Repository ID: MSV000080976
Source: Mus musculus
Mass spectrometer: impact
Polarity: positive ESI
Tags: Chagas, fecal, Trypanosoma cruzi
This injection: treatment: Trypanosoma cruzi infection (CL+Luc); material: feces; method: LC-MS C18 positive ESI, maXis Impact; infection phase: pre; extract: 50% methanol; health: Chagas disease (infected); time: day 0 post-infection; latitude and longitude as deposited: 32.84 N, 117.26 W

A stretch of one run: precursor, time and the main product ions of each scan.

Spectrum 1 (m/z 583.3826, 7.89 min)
117.060 (2)  117.094 (2)  145.091 (3)  175.138 (5)  339.294 (4)  389.224 (2)  447.259 (2)  505.309 (3)  545.364 (2)  554.380 (4)  554.875 (6)  563.342 (3)  581.377 (2)  583.378 (100)

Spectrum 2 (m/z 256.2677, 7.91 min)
88.080 (9)  102.096 (13)  107.090 (4)  116.109 (6)  252.952 (5)  256.267 (100)

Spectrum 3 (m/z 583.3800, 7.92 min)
117.094 (4)  135.121 (3)  145.091 (3)  175.099 (2)  175.138 (2)  339.290 (3)  447.258 (2)  505.300 (4)  554.377 (6)  554.881 (2)  563.341 (2)  583.378 (100)

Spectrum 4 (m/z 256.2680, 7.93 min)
88.080 (10)  102.095 (10)  116.110 (9)  130.129 (3)  158.156 (4)  234.937 (4)  256.266 (100)

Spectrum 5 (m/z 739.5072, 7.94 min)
86.100 (39)  87.105 (3)  108.089 (4)  116.074 (25)  117.095 (13)  120.084 (27)  175.134 (8)  233.166 (14)  234.172 (4)  261.161 (5)  263.141 (48)  264.144 (9)  336.292 (4)  346.278 (12)  364.288 (10)  426.241 (4)  431.363 (4)  459.317 (5)  459.359 (49)  460.364 (19)  461.363 (4)  467.306 (4)  477.369 (8)  624.440 (6)  737.418 (7)  737.485 (100)  737.985 (78)  739.516 (4)

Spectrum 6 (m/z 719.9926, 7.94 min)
87.049 (17)  103.045 (19)  117.094 (100)  147.070 (24)  157.127 (49)  175.137 (72)  186.127 (25)  233.177 (40)  306.283 (81)  377.174 (19)  389.248 (20)  447.295 (17)  667.376 (32)  693.458 (38)  715.982 (25)  716.478 (99)  716.976 (34)  717.483 (21)  718.474 (22)

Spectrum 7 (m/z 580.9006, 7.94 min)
117.094 (100)  145.089 (78)  339.287 (48)  340.295 (52)  447.252 (68)  554.380 (77)  577.380 (48)  579.362 (45)

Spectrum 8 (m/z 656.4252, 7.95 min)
86.101 (3)  117.097 (6)  131.074 (8)  175.136 (6)  233.176 (6)  596.404 (3)  620.419 (6)  653.389 (4)  654.456 (3)  656.425 (100)

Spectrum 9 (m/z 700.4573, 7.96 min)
81.037 (2)  87.048 (2)  99.085 (2)  103.044 (2)  115.077 (2)  117.095 (8)  131.076 (3)  157.105 (2)  157.123 (3)  158.078 (2)  175.136 (5)  233.178 (2)  234.178 (2)  255.158 (2)  306.283 (2)  313.205 (3)  331.215 (3)  389.251 (3)  391.192 (2)  505.333 (2)  565.324 (2)  623.353 (3)  671.447 (2)  671.953 (2)  681.413 (3)  682.411 (2)  697.438 (2)  700.449 (100)

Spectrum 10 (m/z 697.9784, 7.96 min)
99.085 (15)  103.042 (21)  108.090 (16)  115.081 (16)  117.094 (100)  157.108 (27)  158.077 (22)  175.135 (80)  233.177 (30)  234.179 (13)  313.204 (14)  333.159 (14)  371.246 (15)  389.253 (20)  391.192 (28)  449.237 (13)  623.364 (18)  671.444 (31)  681.398 (17)  682.411 (15)  694.464 (44)  694.958 (22)  695.480 (21)

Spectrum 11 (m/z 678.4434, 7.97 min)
81.036 (1)  87.049 (3)  108.090 (3)  117.095 (5)  131.074 (4)  133.089 (1)  157.107 (2)  157.125 (2)  175.137 (6)  186.126 (1)  233.177 (3)  279.230 (1)  313.198 (2)  347.169 (1)  371.244 (2)  389.252 (2)  405.210 (2)  463.253 (2)  521.300 (2)  579.340 (2)  637.380 (2)  649.438 (2)  649.941 (2)  650.432 (1)  675.426 (2)  676.401 (1)  676.470 (2)  678.434 (100)

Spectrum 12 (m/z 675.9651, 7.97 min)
89.063 (22)  103.044 (31)  108.090 (37)  115.082 (31)  117.095 (100)  133.090 (34)  157.113 (25)  165.090 (23)  175.138 (85)  177.119 (34)  215.149 (27)  233.176 (50)  313.200 (44)  347.168 (33)  405.212 (29)  447.294 (24)  463.252 (25)  521.289 (46)  649.436 (35)  649.939 (30)  672.449 (34)  673.452 (29)

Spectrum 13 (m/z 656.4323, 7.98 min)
99.084 (2)  103.046 (1)  117.095 (4)  157.127 (1)  175.137 (5)  186.124 (2)  233.177 (4)  331.216 (1)  389.251 (2)  419.228 (3)  447.288 (2)  477.265 (1)  535.300 (1)  591.357 (1)  620.416 (3)  651.395 (2)  654.413 (2)  656.423 (100)

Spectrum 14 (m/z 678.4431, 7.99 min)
81.036 (1)  89.064 (1)  99.084 (2)  103.043 (3)  108.090 (1)  117.094 (8)  137.110 (1)  157.108 (2)  175.135 (5)  249.130 (1)  313.202 (2)  331.211 (1)  347.169 (2)  371.240 (1)  389.250 (2)  405.205 (1)  447.303 (2)  463.250 (1)  505.339 (1)  521.303 (1)  579.339 (4)  580.331 (1)  637.377 (2)  642.439 (1)  649.943 (1)  675.456 (2)  676.436 (2)  678.435 (100)

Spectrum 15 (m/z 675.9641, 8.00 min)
99.086 (29)  103.043 (29)  108.089 (27)  117.094 (100)  131.071 (15)  133.088 (12)  137.110 (14)  157.106 (24)  157.126 (22)  175.136 (61)  186.128 (17)  191.097 (13)  233.182 (26)  249.134 (15)  313.203 (13)  331.213 (19)  347.168 (12)  389.251 (24)  405.216 (17)  447.286 (22)  463.252 (32)  579.338 (24)  621.435 (15)  637.386 (20)  649.438 (14)  649.932 (13)  672.451 (43)  672.955 (16)

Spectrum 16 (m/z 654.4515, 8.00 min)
87.050 (24)  99.084 (28)  103.043 (48)  108.090 (24)  115.078 (19)  117.094 (100)  137.112 (21)  147.067 (39)  157.126 (43)  175.135 (68)  177.116 (19)  233.179 (26)  331.214 (24)  361.182 (21)  371.241 (22)  389.247 (31)  390.252 (17)  419.228 (38)  429.286 (16)  447.291 (18)  477.272 (34)  535.304 (34)  593.345 (21)  594.352 (24)  627.921 (17)  651.397 (45)  651.457 (18)  652.390 (21)

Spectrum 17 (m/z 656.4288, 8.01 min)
87.051 (1)  99.086 (2)  103.044 (2)  117.096 (6)  147.070 (1)  157.106 (2)  157.127 (2)  175.136 (5)  176.140 (1)  177.116 (1)  186.128 (3)  205.111 (1)  233.179 (2)  313.205 (2)  361.182 (2)  371.243 (2)  389.251 (2)  419.228 (2)  447.297 (2)  477.268 (2)  505.335 (1)  535.303 (2)  593.354 (4)  627.421 (2)  627.927 (1)  651.386 (2)  652.391 (1)  656.423 (100)

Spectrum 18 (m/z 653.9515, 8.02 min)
81.035 (21)  87.050 (29)  99.086 (56)  103.043 (24)  115.079 (33)  117.094 (100)  147.069 (28)  157.124 (67)  175.135 (91)  186.126 (29)  205.111 (28)  233.178 (72)  255.159 (36)  277.215 (19)  361.183 (28)  389.255 (23)  419.226 (39)  429.283 (21)  447.290 (22)  477.252 (60)  478.269 (21)  535.317 (51)  593.346 (44)  627.928 (56)  650.428 (26)  650.945 (26)  651.397 (40)  652.390 (24)

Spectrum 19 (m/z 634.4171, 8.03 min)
87.047 (1)  99.083 (1)  103.044 (4)  108.089 (1)  115.080 (2)  117.095 (7)  159.121 (1)  161.086 (1)  175.138 (8)  233.176 (3)  291.215 (1)  331.210 (1)  371.242 (2)  375.198 (2)  389.249 (2)  433.238 (2)  447.296 (1)  491.282 (2)  492.295 (1)  549.332 (3)  605.411 (3)  607.368 (4)  608.368 (2)  631.379 (2)  631.461 (1)  632.412 (1)  634.411 (100)

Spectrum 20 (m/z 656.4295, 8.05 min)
81.036 (1)  89.065 (1)  99.086 (1)  103.043 (3)  117.094 (8)  131.073 (2)  147.068 (3)  157.105 (2)  175.135 (5)  186.129 (2)  233.179 (2)  313.199 (1)  331.210 (2)  361.190 (3)  419.224 (1)  447.291 (3)  477.267 (3)  487.325 (1)  535.309 (2)  563.357 (1)  594.350 (1)  627.422 (2)  627.919 (1)  651.391 (3)  653.411 (1)  656.424 (100)

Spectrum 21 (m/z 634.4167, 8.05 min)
99.086 (1)  103.043 (2)  108.088 (1)  115.079 (1)  117.097 (5)  157.108 (1)  161.086 (2)  175.137 (4)  233.178 (3)  255.159 (1)  313.203 (2)  331.211 (2)  375.203 (2)  433.236 (4)  447.291 (1)  491.280 (2)  505.328 (1)  549.323 (2)  550.334 (2)  605.408 (4)  607.364 (2)  631.409 (1)  631.460 (2)  632.458 (1)  634.411 (100)

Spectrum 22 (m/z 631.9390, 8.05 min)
99.085 (56)  108.090 (36)  115.080 (30)  117.094 (90)  161.085 (39)  175.135 (100)  186.134 (35)  375.200 (38)  389.253 (31)  433.240 (40)  491.278 (71)  549.316 (51)  605.422 (31)  607.364 (59)  629.374 (47)  629.432 (49)

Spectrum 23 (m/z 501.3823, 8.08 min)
498.356 (39)  499.284 (48)  499.348 (100)

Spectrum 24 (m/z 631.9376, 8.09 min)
115.078 (35)  117.095 (33)  131.075 (33)  375.208 (27)  491.280 (34)  549.318 (25)  577.044 (30)  628.420 (100)  628.928 (27)  629.444 (60)  630.435 (45)

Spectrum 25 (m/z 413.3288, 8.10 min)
151.078 (12)  191.109 (4)  413.325 (100)

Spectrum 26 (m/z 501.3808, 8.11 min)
184.894 (4)  499.340 (74)  501.376 (100)

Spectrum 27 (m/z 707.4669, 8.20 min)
87.048 (3)  99.084 (2)  103.043 (4)  108.090 (2)  117.095 (9)  133.088 (2)  157.107 (2)  175.134 (6)  186.128 (3)  233.174 (2)  313.202 (2)  347.171 (2)  371.243 (2)  389.251 (4)  405.214 (2)  447.298 (2)  463.253 (2)  505.336 (3)  521.284 (2)  579.331 (3)  580.333 (2)  603.409 (2)  637.370 (3)  638.388 (2)  678.455 (2)  695.420 (4)  705.458 (3)  707.457 (100)

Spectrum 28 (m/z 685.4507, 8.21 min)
89.065 (1)  103.046 (1)  115.082 (1)  117.095 (8)  147.069 (1)  157.110 (2)  175.136 (4)  177.114 (2)  186.128 (2)  233.174 (2)  255.147 (1)  313.202 (4)  331.215 (2)  361.189 (2)  389.251 (3)  419.226 (2)  447.293 (2)  477.268 (2)  505.337 (3)  535.311 (5)  536.317 (2)  593.352 (3)  651.390 (5)  652.398 (1)  656.441 (1)  656.940 (2)  683.429 (1)  685.444 (100)

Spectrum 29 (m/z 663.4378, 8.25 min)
81.038 (1)  103.043 (3)  117.094 (7)  131.074 (2)  137.112 (2)  157.112 (2)  175.140 (2)  313.201 (1)  371.246 (2)  375.199 (2)  376.200 (1)  389.257 (3)  433.237 (2)  447.300 (2)  491.282 (2)  505.336 (2)  549.332 (2)  607.376 (3)  634.418 (2)  660.428 (1)  661.460 (5)  663.431 (100)

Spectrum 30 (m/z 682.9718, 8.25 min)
87.051 (21)  89.064 (20)  103.044 (34)  115.079 (50)  117.095 (69)  118.099 (28)  157.112 (20)  157.123 (25)  175.135 (63)  177.113 (30)  205.112 (19)  233.178 (39)  303.144 (19)  313.203 (21)  389.262 (26)  419.226 (24)  447.292 (19)  477.275 (22)  535.301 (21)  625.748 (18)  651.388 (24)  679.460 (100)  679.518 (24)  679.960 (48)  680.471 (34)  681.428 (18)  681.465 (26)

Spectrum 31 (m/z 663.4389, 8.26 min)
87.049 (2)  103.043 (3)  115.078 (2)  117.061 (2)  117.096 (9)  157.107 (4)  175.135 (5)  179.102 (2)  186.125 (2)  233.177 (2)  313.197 (2)  331.209 (3)  375.199 (4)  389.246 (4)  433.247 (5)  447.302 (2)  491.285 (2)  492.292 (2)  505.333 (4)  549.323 (4)  607.363 (2)  634.415 (3)  635.431 (2)  659.935 (2)  660.435 (2)  661.413 (2)  661.459 (8)  663.432 (100)

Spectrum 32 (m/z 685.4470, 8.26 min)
89.064 (4)  99.084 (6)  103.043 (4)  117.093 (7)  157.107 (7)  157.128 (3)  175.138 (8)  233.176 (4)  331.211 (4)  419.229 (5)  535.302 (3)  593.348 (4)  683.432 (3)  685.443 (100)

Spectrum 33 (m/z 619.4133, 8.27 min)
117.095 (40)  175.136 (10)  279.234 (18)  307.229 (18)  331.210 (9)  337.237 (58)  338.242 (25)  477.982 (11)  540.003 (11)  583.392 (27)  583.903 (15)  584.395 (18)  617.423 (15)  619.405 (100)

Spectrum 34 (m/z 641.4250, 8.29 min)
87.049 (2)  99.085 (3)  117.058 (3)  117.096 (10)  133.088 (3)  175.135 (4)  233.179 (3)  279.234 (2)  313.194 (2)  389.216 (2)  389.255 (2)  447.252 (3)  447.293 (3)  505.305 (2)  542.257 (2)  563.341 (2)  612.417 (2)  612.925 (3)  621.383 (3)  641.418 (100)

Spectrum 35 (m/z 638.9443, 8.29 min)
89.066 (33)  99.086 (49)  115.080 (36)  117.061 (39)  117.096 (100)  157.108 (53)  175.136 (60)  233.179 (72)  255.162 (35)  273.131 (37)  279.239 (38)  313.196 (34)  371.235 (39)  389.214 (37)  389.257 (36)  447.259 (48)  447.290 (65)  448.267 (34)  563.348 (38)  612.421 (79)  612.916 (50)  635.423 (49)  635.743 (51)

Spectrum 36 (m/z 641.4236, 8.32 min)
81.038 (1)  99.084 (1)  108.090 (1)  115.081 (1)  117.061 (2)  117.096 (6)  157.108 (3)  175.137 (7)  176.140 (1)  186.128 (1)  233.179 (2)  331.208 (2)  371.240 (2)  389.219 (2)  389.247 (3)  447.258 (5)  448.254 (1)  505.300 (2)  545.332 (1)  563.335 (2)  564.350 (2)  603.416 (2)  612.413 (4)  612.925 (2)  613.424 (2)  621.382 (2)  638.433 (1)  641.418 (100)

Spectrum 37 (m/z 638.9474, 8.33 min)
115.078 (35)  117.094 (100)  175.102 (34)  175.137 (71)  233.185 (37)  313.206 (37)  337.029 (25)  389.218 (63)  389.256 (32)  447.263 (25)  505.304 (38)  506.307 (26)  563.349 (25)  581.252 (59)  582.237 (35)  612.416 (41)  612.916 (36)  621.390 (32)  635.435 (34)  635.740 (37)  635.933 (41)  637.303 (36)

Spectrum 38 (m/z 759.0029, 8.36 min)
87.049 (4)  103.045 (6)  115.080 (3)  117.094 (12)  131.074 (3)  157.126 (3)  158.080 (3)  175.137 (8)  186.128 (8)  215.146 (3)  233.176 (4)  234.180 (3)  313.198 (3)  331.211 (2)  371.242 (3)  389.251 (6)  391.196 (3)  447.288 (3)  449.237 (4)  485.362 (4)  507.282 (4)  565.324 (3)  623.368 (5)  679.452 (3)  681.406 (4)  739.447 (7)  740.451 (3)  758.993 (100)

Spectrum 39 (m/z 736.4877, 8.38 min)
99.085 (2)  103.044 (4)  108.091 (3)  117.096 (11)  157.109 (4)  175.135 (8)  186.126 (7)  191.093 (3)  215.149 (3)  233.177 (5)  313.200 (2)  331.207 (2)  347.169 (2)  389.252 (6)  405.211 (4)  438.287 (4)  447.294 (4)  463.256 (4)  467.309 (3)  505.333 (3)  563.382 (2)  579.335 (3)  580.336 (2)  621.421 (5)  637.374 (2)  679.460 (2)  695.416 (4)  736.478 (100)

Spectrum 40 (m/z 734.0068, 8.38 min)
87.048 (38)  99.084 (22)  103.042 (19)  108.093 (24)  115.080 (21)  117.094 (100)  133.087 (19)  137.113 (22)  157.107 (19)  157.127 (40)  175.137 (84)  233.176 (47)  306.283 (36)  313.200 (21)  331.213 (19)  347.170 (30)  371.240 (22)  389.254 (49)  405.214 (19)  447.294 (50)  463.249 (18)  505.330 (35)  563.373 (23)  579.332 (19)  637.383 (25)  679.457 (23)  695.426 (30)  730.497 (30)

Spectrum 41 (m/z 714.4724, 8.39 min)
99.085 (3)  103.043 (4)  117.096 (7)  157.106 (4)  157.124 (3)  175.135 (4)  186.127 (3)  205.109 (2)  233.177 (3)  255.160 (2)  331.214 (2)  361.184 (4)  389.251 (5)  390.259 (2)  419.220 (2)  447.294 (3)  477.263 (4)  505.337 (2)  535.307 (3)  563.380 (2)  593.349 (4)  651.393 (5)  652.396 (2)  685.463 (2)  685.970 (2)  709.442 (2)  710.437 (2)  714.465 (100)

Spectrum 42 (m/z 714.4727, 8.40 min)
87.048 (1)  89.065 (1)  99.085 (3)  103.044 (3)  115.079 (1)  117.096 (5)  157.107 (3)  175.136 (5)  186.129 (2)  233.179 (2)  313.202 (2)  331.210 (2)  361.186 (3)  389.252 (4)  419.223 (2)  447.294 (3)  477.269 (4)  505.334 (3)  535.311 (3)  563.379 (1)  593.355 (4)  594.345 (1)  651.391 (2)  652.400 (2)  709.435 (4)  710.438 (2)  711.453 (1)  714.466 (100)

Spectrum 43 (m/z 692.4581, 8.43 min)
87.049 (2)  99.084 (2)  103.044 (4)  108.092 (3)  117.094 (8)  157.105 (2)  161.085 (2)  175.136 (5)  186.126 (2)  233.177 (3)  291.217 (1)  299.151 (1)  313.197 (2)  331.212 (2)  375.201 (3)  389.247 (4)  433.243 (2)  447.291 (3)  491.286 (4)  505.330 (2)  547.301 (1)  549.321 (2)  607.369 (2)  663.444 (2)  665.417 (3)  689.456 (4)  690.445 (1)  692.452 (100)

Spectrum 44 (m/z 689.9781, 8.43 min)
87.049 (35)  99.084 (20)  108.089 (15)  115.080 (41)  117.094 (100)  157.109 (21)  157.125 (29)  175.135 (71)  233.175 (49)  313.199 (20)  317.153 (14)  375.197 (18)  389.256 (43)  429.281 (12)  433.243 (23)  447.300 (39)  491.284 (26)  505.331 (18)  549.316 (24)  607.362 (36)  608.367 (13)  625.401 (13)  663.455 (17)  665.410 (23)  666.431 (15)  686.468 (26)  686.966 (19)  688.451 (15)

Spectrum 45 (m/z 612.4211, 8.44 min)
89.064 (3)  99.085 (3)  115.078 (2)  117.095 (9)  131.074 (3)  157.108 (4)  157.124 (4)  175.136 (6)  177.118 (4)  186.129 (4)  233.179 (2)  313.200 (3)  331.214 (3)  371.239 (4)  389.253 (12)  447.295 (9)  477.287 (2)  505.335 (7)  506.303 (2)  525.285 (3)  563.378 (7)  564.393 (3)  583.333 (4)  609.309 (2)  610.332 (2)  610.717 (2)  612.415 (100)

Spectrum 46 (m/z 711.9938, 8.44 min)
87.048 (14)  89.064 (16)  99.086 (20)  108.091 (14)  115.079 (20)  116.083 (12)  117.095 (62)  157.122 (17)  175.135 (48)  186.126 (14)  215.148 (18)  233.176 (28)  291.215 (15)  389.260 (13)  419.223 (13)  447.292 (27)  477.267 (21)  535.307 (13)  593.351 (15)  685.460 (13)  707.978 (23)  708.479 (100)  708.787 (51)  708.970 (40)  709.127 (41)  709.468 (42)  709.793 (15)  710.432 (18)

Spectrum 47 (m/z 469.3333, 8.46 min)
187.039 (100)  188.043 (14)  205.052 (5)  469.329 (22)

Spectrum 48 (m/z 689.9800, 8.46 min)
99.083 (27)  108.092 (42)  117.094 (95)  133.089 (30)  137.111 (30)  157.127 (43)  175.136 (84)  179.103 (27)  186.128 (34)  375.202 (28)  376.206 (26)  389.250 (54)  447.297 (32)  491.285 (26)  549.325 (45)  563.374 (27)  607.378 (50)  608.395 (31)  665.408 (25)  686.468 (100)  686.978 (59)  687.460 (61)  688.463 (34)

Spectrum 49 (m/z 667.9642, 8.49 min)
87.049 (15)  99.087 (22)  108.091 (20)  115.079 (27)  117.059 (39)  117.095 (51)  157.126 (22)  175.136 (71)  186.127 (21)  233.175 (22)  313.202 (17)  389.220 (32)  389.254 (29)  447.265 (15)  447.297 (19)  448.267 (17)  505.292 (19)  505.329 (15)  563.352 (19)  621.377 (23)  641.439 (41)  641.945 (26)  642.451 (16)  664.766 (27)  665.101 (100)  665.437 (55)  665.763 (15)  666.453 (16)

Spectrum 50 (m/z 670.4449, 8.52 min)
99.085 (4)  115.078 (2)  117.059 (3)  117.096 (6)  157.122 (2)  175.102 (2)  175.137 (4)  176.139 (1)  186.130 (4)  215.149 (1)  233.174 (2)  313.200 (3)  314.201 (2)  331.208 (3)  371.240 (2)  389.220 (2)  389.250 (3)  447.262 (3)  448.258 (1)  448.299 (1)  505.298 (3)  505.330 (3)  506.302 (2)  563.340 (4)  621.375 (2)  641.437 (3)  641.945 (2)  670.440 (100)

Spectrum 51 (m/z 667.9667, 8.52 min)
87.050 (37)  99.086 (22)  117.060 (31)  117.094 (100)  157.125 (18)  175.140 (50)  233.136 (17)  233.174 (32)  313.200 (23)  331.215 (21)  389.218 (18)  389.255 (34)  447.254 (47)  447.288 (50)  505.305 (27)  563.350 (39)  605.734 (21)  610.408 (18)  621.391 (38)  622.388 (25)  641.450 (28)  641.935 (25)  664.448 (41)  664.766 (92)  664.953 (19)  665.099 (98)  665.437 (97)  665.765 (38)
